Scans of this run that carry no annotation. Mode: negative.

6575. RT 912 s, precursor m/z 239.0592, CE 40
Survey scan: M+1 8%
[223.0291:100, 211.2127:3, 149.0102:5, 116.9285:7, 93.0012:12, 92.0852:3, 91.0219:6, 82.9663:3, 74.9901:13]

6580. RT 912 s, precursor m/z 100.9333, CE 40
[100.9334:100, 92.0853:2, 83.9304:1]

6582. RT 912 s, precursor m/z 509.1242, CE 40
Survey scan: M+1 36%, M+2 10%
[509.1250:35, 462.7443:7, 328.2249:8, 250.0231:7, 177.9401:10, 177.9045:10, 176.8956:9, 99.9260:53, 92.0842:100, 65.0987:7]

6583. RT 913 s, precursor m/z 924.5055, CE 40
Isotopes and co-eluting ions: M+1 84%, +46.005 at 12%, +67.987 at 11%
[791.3311:2, 738.2800:2, 607.3147:2, 398.2169:2, 120.9339:2, 116.9286:100, 114.9348:2, 99.9258:10, 92.0842:15]

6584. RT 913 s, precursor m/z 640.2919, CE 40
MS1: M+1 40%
[358.7164:3, 358.3269:3, 329.8023:3, 235.0201:3, 213.1267:2, 134.1422:2, 116.9287:100, 100.8893:2, 99.9258:5]

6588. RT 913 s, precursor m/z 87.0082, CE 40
[87.0085:100, 76.4664:19]

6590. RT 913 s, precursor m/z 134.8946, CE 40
[134.8947:100, 99.9258:8]

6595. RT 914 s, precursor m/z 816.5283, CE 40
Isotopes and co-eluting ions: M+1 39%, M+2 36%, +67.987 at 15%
[766.5381:23, 475.0699:15, 309.2003:11, 303.2353:70, 279.2350:15, 255.2333:60, 229.2913:11, 189.9254:11, 92.0853:100, 78.9585:20]

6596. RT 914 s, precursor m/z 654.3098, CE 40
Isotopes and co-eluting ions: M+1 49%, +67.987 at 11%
[458.9390:3, 310.8464:2, 164.9413:2, 116.9287:100, 100.8641:2, 99.9255:4]

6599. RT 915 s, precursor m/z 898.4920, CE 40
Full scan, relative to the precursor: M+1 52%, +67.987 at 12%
[116.9286:100, 112.9856:1, 99.9257:7, 92.0840:5]

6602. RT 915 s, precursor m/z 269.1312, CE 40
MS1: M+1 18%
[269.1283:10, 229.9588:10, 101.9118:9, 62.9635:100]

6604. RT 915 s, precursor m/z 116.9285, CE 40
[116.9286:100, 100.9257:1, 99.9258:36, 92.0840:2]

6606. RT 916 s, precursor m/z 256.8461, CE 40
[117.9291:1, 116.9287:100, 99.9257:10, 92.0841:1]

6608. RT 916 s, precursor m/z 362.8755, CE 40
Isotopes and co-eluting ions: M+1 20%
[314.6223:35, 309.4525:26, 269.8315:30, 202.9299:28, 99.9258:100, 81.5043:24, 81.2640:26, 79.5446:26, 69.6776:25]

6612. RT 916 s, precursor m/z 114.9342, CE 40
[114.9342:100, 97.9311:33, 68.9952:1]

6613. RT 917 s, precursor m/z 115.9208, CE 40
[115.9210:1, 99.9257:100, 97.9311:8, 89.0142:2]

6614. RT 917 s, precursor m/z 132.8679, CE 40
[132.8679:100, 97.9311:2, 92.0861:1, 91.0297:1, 65.0140:3]

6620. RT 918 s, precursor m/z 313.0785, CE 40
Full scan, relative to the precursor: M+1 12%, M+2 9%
[105.8998:5, 93.0011:51, 91.0217:100, 74.9903:42, 74.0243:23]

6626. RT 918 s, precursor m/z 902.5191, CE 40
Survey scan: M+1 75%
[889.4871:1, 747.1564:1, 307.9168:2, 197.8438:1, 192.1164:1, 116.9286:100, 99.9257:3, 95.1198:1, 69.9941:1]

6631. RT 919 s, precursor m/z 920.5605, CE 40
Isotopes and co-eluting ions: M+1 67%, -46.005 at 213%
[386.3119:55, 275.7860:52, 171.0086:44, 153.8976:50, 150.0198:56, 116.9285:78, 112.9859:100, 92.0852:83]

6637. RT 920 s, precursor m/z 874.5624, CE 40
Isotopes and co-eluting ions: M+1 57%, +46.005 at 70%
[837.3486:6, 813.9528:6, 303.2331:10, 225.1681:5, 193.2079:5, 116.9286:100, 95.0613:5, 92.0858:8, 82.0824:4, 74.0197:5]

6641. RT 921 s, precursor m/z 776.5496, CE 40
[716.5272:41, 494.0462:34, 391.4825:35, 255.2329:46, 253.2167:50, 92.0873:100, 92.0811:76]

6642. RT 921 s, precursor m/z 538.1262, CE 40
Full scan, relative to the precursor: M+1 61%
[350.2288:22, 345.8700:22, 273.9817:25, 175.9183:23, 102.9285:21, 99.9258:100]

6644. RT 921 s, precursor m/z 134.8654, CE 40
[134.8657:100, 99.9257:31]

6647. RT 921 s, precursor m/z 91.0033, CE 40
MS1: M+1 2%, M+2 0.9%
[72.8144:40, 65.0141:100, 59.8040:37]

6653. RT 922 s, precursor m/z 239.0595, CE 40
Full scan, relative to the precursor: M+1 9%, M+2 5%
[224.0281:3, 223.0290:100, 223.0084:3, 168.9080:3, 149.0096:11, 116.9286:5, 93.0010:12, 92.0823:22, 91.0218:17, 83.1001:3, 74.9902:13]

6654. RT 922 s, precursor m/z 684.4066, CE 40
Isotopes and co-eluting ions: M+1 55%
[325.3488:22, 283.2648:75, 268.8187:20, 160.9021:18, 126.8541:23, 115.0401:100, 79.0877:24, 59.0717:19, 59.0132:36]

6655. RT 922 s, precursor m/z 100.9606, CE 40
[100.9608:100, 83.9304:6]

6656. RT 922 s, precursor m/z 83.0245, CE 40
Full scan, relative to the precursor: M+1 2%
[83.0246:100, 76.0935:1, 68.0011:1, 66.9587:1, 52.0672:1]

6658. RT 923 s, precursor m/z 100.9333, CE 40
[100.9334:100, 92.0873:1, 92.0810:1, 83.9304:1]

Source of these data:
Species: Canis lupus familiaris
Instrument: Thermo Q Exactive Orbitrap
Material: serum
This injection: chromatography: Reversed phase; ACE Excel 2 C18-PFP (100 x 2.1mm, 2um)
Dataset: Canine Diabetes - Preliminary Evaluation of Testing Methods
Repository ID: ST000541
